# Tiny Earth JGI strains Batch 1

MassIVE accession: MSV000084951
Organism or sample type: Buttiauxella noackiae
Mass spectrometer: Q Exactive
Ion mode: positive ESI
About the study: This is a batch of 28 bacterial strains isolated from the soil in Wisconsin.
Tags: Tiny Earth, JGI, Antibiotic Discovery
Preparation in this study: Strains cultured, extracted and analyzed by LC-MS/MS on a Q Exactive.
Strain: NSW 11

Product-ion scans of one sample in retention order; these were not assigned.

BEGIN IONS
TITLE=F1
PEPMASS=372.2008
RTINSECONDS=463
70.067 100
72.083 18
84.083 14
86.099 21
116.074 13
129.105 11
167.085 14
229.160 25
244.134 18
244.171 10
END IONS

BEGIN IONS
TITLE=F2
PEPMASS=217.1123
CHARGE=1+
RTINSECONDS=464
70.067 67
72.083 8
86.099 28
116.073 6
120.083 5
138.131 5
167.085 6
183.153 14
211.148 100
212.152 11
END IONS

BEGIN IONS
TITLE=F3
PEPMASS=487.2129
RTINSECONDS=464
70.067 100
72.083 10
84.083 10
86.099 16
110.074 9
116.074 9
129.105 10
183.153 10
229.160 27
244.135 27
END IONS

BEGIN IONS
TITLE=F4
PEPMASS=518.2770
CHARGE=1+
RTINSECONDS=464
70.067 100
72.083 9
84.083 10
86.099 15
129.105 9
136.079 9
183.153 10
229.160 27
244.134 27
244.171 12
END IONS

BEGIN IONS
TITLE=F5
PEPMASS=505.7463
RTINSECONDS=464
70.067 100
72.083 10
84.083 10
86.099 16
110.074 10
116.073 9
183.153 10
229.160 35
244.134 34
244.171 11
END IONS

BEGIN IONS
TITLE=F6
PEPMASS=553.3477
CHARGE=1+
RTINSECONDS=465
70.067 100
72.083 8
84.083 10
86.099 13
129.105 10
136.079 9
183.154 10
229.160 25
244.135 29
244.171 14
END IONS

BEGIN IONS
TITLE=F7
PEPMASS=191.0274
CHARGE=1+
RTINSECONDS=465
70.067 100
72.083 15
86.099 50
98.063 6
98.978 25
116.073 9
120.084 7
167.085 7
183.153 13
185.169 6
END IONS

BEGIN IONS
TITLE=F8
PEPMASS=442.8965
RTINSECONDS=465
70.067 100
72.083 14
84.083 11
86.099 21
116.074 16
129.105 12
211.149 11
229.160 51
244.135 38
244.171 10
END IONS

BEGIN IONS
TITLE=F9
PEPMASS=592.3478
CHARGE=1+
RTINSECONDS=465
70.067 100
86.099 15
104.056 10
147.080 9
169.137 10
183.153 13
203.107 9
211.149 10
229.160 31
244.135 46
END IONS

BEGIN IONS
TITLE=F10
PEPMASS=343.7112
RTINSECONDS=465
70.067 100
72.083 20
84.083 14
86.099 24
116.073 16
129.105 14
167.085 26
229.159 41
244.134 27
244.170 23
END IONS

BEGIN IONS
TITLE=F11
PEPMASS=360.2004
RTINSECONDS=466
70.067 100
72.083 16
84.083 15
86.099 20
116.073 13
129.105 14
167.085 28
229.159 32
244.134 25
244.170 22
END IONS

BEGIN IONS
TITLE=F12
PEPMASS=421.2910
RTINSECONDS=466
70.067 100
72.083 10
84.083 15
86.099 14
116.073 9
129.105 11
167.085 16
229.159 26
244.134 22
244.170 12
END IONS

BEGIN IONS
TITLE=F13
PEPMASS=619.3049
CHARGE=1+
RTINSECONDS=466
70.067 100
72.083 8
84.083 8
86.099 14
104.056 9
129.105 8
147.080 9
183.154 9
229.160 22
244.135 32
END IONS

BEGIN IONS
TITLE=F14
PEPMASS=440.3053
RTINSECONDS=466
70.067 100
72.083 13
84.083 11
86.099 20
110.074 11
116.073 15
129.105 12
229.160 49
244.134 41
244.171 12
END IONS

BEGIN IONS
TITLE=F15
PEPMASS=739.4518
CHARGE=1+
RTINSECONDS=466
70.067 100
72.083 9
86.099 12
129.105 7
147.080 15
169.138 13
197.133 8
203.107 9
244.135 47
244.171 13
END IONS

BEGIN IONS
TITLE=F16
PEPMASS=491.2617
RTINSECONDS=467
70.067 100
72.083 10
84.083 10
86.099 16
110.074 11
116.074 10
129.105 9
229.160 37
244.135 31
244.171 11
END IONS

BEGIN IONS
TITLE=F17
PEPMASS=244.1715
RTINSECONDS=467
70.067 100
72.083 11
86.099 28
116.073 8
120.083 9
167.085 11
183.153 9
211.148 62
229.159 12
244.170 10
END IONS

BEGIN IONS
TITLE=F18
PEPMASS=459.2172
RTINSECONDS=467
70.067 100
72.083 12
84.083 9
86.099 18
110.074 11
116.073 12
129.105 9
229.160 41
244.134 36
244.170 9
END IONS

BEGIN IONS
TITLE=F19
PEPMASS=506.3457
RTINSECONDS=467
70.067 100
72.083 9
84.083 10
86.099 14
110.074 10
116.074 8
129.105 9
229.160 26
244.135 29
244.171 10
END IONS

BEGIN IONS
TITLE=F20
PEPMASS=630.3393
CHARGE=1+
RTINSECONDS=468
70.067 100
86.099 13
104.056 12
147.080 10
169.137 11
183.153 11
203.107 10
229.160 39
244.135 57
244.171 12
END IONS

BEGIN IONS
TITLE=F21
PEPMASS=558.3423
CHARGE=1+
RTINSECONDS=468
70.067 100
84.083 9
86.099 12
129.105 9
136.079 8
169.137 7
183.153 8
229.160 30
244.134 34
244.171 15
END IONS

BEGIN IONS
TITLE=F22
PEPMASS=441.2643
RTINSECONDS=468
70.067 100
72.083 12
84.083 11
86.099 19
110.074 11
116.073 14
129.105 11
229.160 45
244.134 36
244.171 11
END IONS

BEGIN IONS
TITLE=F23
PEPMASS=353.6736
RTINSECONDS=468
70.067 100
72.083 17
84.083 15
86.099 20
116.073 11
129.105 12
167.085 26
229.159 29
244.134 24
244.170 20
END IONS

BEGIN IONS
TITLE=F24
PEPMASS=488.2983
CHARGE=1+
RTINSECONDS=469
70.067 100
86.099 16
110.074 12
116.074 11
129.105 10
183.153 10
211.149 10
229.160 53
244.135 49
244.171 15
END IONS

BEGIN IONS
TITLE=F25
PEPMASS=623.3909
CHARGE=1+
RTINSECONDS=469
70.067 100
84.083 8
86.099 13
104.056 9
147.080 11
169.137 10
183.153 11
229.160 24
244.135 43
244.171 11
END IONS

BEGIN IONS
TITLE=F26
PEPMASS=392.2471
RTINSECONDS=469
70.067 100
72.083 10
84.083 15
86.099 14
116.073 10
129.105 12
167.085 19
229.159 25
244.134 19
244.170 14
END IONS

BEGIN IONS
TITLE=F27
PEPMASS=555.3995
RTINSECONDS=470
70.067 100
72.083 7
84.083 8
86.099 11
104.056 7
129.105 7
169.137 7
229.160 22
244.135 27
244.171 9
END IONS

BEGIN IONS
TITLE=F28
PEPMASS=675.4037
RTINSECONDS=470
70.067 100
72.083 8
84.083 7
86.099 13
129.105 7
147.080 17
169.137 14
197.133 8
244.135 51
244.171 11
END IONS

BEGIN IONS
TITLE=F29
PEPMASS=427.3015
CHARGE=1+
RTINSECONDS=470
70.067 100
72.083 10
84.083 13
86.099 15
116.073 10
129.105 11
167.085 17
229.160 31
244.134 31
244.170 14
END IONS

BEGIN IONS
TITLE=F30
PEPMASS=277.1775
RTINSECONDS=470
70.067 100
72.083 27
86.099 30
116.073 14
120.084 19
167.085 30
229.160 37
244.134 37
244.171 29
245.134 14
END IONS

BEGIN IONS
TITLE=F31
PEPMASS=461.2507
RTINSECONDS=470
70.067 100
72.083 12
86.099 17
110.074 10
116.073 10
147.080 11
169.137 14
197.133 10
229.160 40
244.134 61
END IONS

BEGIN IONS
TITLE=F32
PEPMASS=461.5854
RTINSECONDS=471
70.067 100
72.083 12
86.099 16
110.074 10
116.073 10
147.080 11
169.137 14
197.133 11
229.159 38
244.134 64
END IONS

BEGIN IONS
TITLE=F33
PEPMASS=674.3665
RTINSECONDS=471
70.067 82
86.099 10
147.080 23
169.137 22
197.133 14
213.165 11
244.135 100
244.170 10
245.137 11
440.260 9
END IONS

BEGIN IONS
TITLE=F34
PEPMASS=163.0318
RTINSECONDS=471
70.067 100
72.083 28
86.099 51
98.978 53
116.073 18
116.989 9
120.083 10
132.961 7
147.079 7
149.026 15
END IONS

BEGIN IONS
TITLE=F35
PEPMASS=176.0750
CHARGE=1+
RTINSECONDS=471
70.067 100
72.083 29
86.099 47
98.978 35
116.073 14
120.083 8
147.079 6
149.026 10
167.085 13
169.137 6
END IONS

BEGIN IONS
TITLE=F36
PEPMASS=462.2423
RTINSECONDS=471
70.067 100
72.083 12
86.099 15
110.074 9
116.073 8
147.080 13
169.137 17
197.133 12
229.159 30
244.134 72
END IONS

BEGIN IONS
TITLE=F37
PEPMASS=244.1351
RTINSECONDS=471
70.067 100
72.083 21
86.099 32
120.083 8
167.085 10
183.153 8
185.169 13
211.148 60
229.159 12
244.134 24
END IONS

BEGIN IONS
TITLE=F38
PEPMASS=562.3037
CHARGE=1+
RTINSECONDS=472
70.067 100
86.099 10
147.080 14
169.137 19
197.133 14
229.160 32
244.135 96
244.170 16
245.137 11
440.259 13
END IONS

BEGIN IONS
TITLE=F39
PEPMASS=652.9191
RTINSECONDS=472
70.067 74
86.099 9
147.080 23
169.138 22
185.169 8
197.133 12
213.165 13
244.135 100
245.138 10
440.260 8
END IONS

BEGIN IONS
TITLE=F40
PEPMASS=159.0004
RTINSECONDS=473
70.067 100
71.071 4
72.083 40
84.047 6
86.099 62
98.978 40
116.073 12
120.083 6
147.079 6
149.026 8
END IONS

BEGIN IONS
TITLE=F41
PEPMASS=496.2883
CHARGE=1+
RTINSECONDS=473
70.067 100
72.083 8
86.099 11
110.074 9
147.080 17
169.137 15
197.133 10
229.159 23
244.134 72
440.257 7
END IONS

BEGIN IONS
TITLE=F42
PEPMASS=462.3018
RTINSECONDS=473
70.067 100
72.083 12
86.099 15
110.074 9
147.079 17
169.137 23
197.132 15
229.159 28
244.134 98
245.137 11
END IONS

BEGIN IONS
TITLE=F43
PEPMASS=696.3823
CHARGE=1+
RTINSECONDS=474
70.067 98
72.083 11
86.099 11
147.079 32
169.137 27
185.169 11
197.133 15
213.164 12
244.134 100
245.137 11
END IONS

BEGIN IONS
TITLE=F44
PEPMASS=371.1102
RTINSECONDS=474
70.067 100
72.083 31
84.083 8
86.099 25
147.079 11
167.085 9
169.137 14
197.132 9
229.159 20
244.134 66
END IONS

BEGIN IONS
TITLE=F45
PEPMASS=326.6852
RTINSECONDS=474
70.067 100
72.083 40
86.099 34
147.080 16
167.085 18
169.137 16
185.169 18
229.160 31
244.135 90
244.171 16
END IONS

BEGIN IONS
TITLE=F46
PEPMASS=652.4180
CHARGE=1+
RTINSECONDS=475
70.068 98
72.083 9
86.099 11
147.080 33
169.138 29
185.169 12
197.133 13
213.165 15
244.135 100
245.139 11
END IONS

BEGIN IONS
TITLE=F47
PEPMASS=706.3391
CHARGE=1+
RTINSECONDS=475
70.067 100
72.083 11
86.099 11
147.079 30
169.137 26
185.169 10
197.133 12
213.164 12
244.134 83
245.138 9
END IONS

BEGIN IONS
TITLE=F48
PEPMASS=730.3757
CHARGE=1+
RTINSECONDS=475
70.067 100
72.083 12
86.099 12
147.080 32
169.137 29
185.169 12
197.133 14
213.164 14
244.134 99
245.138 10
END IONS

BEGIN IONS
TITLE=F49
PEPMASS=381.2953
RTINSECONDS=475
70.067 100
72.083 25
84.083 9
86.099 22
147.079 12
167.085 10
169.137 15
197.132 9
229.159 25
244.134 68
END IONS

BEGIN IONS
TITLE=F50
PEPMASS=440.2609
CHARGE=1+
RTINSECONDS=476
70.067 60
86.099 9
147.080 13
169.137 18
197.133 13
229.160 29
244.134 100
245.138 11
310.219 8
440.260 14
END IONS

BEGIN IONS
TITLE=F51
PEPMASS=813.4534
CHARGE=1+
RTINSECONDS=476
70.068 100
84.083 10
86.099 12
129.105 12
136.079 10
203.108 17
217.139 11
229.160 10
244.135 24
244.171 24
END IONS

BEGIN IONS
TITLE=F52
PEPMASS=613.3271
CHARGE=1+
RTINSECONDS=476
70.067 71
86.099 9
147.080 17
169.137 19
197.133 13
213.164 9
229.159 19
244.134 100
245.138 11
440.259 12
END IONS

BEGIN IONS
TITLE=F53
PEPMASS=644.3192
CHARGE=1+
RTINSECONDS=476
70.067 94
86.099 11
147.079 27
169.137 25
197.133 14
213.164 12
229.159 11
244.134 100
245.137 11
440.258 10
END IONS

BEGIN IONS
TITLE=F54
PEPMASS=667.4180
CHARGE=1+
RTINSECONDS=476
70.067 79
72.083 9
86.099 9
147.079 26
169.137 23
197.133 14
213.164 11
244.134 100
245.138 11
440.259 11
END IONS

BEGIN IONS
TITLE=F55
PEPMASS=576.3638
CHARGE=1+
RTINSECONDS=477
70.067 63
147.080 14
169.137 20
197.133 15
213.164 9
229.159 22
244.134 100
245.138 11
310.219 9
440.259 12
END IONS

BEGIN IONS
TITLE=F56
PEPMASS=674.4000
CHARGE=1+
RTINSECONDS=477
70.067 81
72.083 9
86.099 9
147.080 25
169.137 22
197.133 14
213.165 10
244.134 100
245.138 11
440.259 12
END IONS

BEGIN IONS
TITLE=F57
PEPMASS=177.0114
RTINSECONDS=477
70.067 100
72.083 51
84.047 8
86.099 67
98.978 27
116.073 11
120.084 7
130.053 5
147.080 6
169.137 8
END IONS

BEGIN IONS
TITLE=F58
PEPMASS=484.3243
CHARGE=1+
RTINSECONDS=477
70.067 95
86.099 11
110.074 11
147.079 18
169.137 19
197.133 14
229.159 34
244.134 100
245.138 11
440.258 11
END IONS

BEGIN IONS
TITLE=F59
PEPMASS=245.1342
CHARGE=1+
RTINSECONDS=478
70.067 100
72.083 28
86.099 36
116.074 9
120.084 10
147.080 10
185.169 16
211.149 50
229.160 19
245.134 8
END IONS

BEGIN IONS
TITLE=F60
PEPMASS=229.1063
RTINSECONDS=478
70.067 100
72.083 32
86.099 39
116.073 7
120.084 7
147.080 6
169.137 8
183.153 7
185.169 15
211.148 55
END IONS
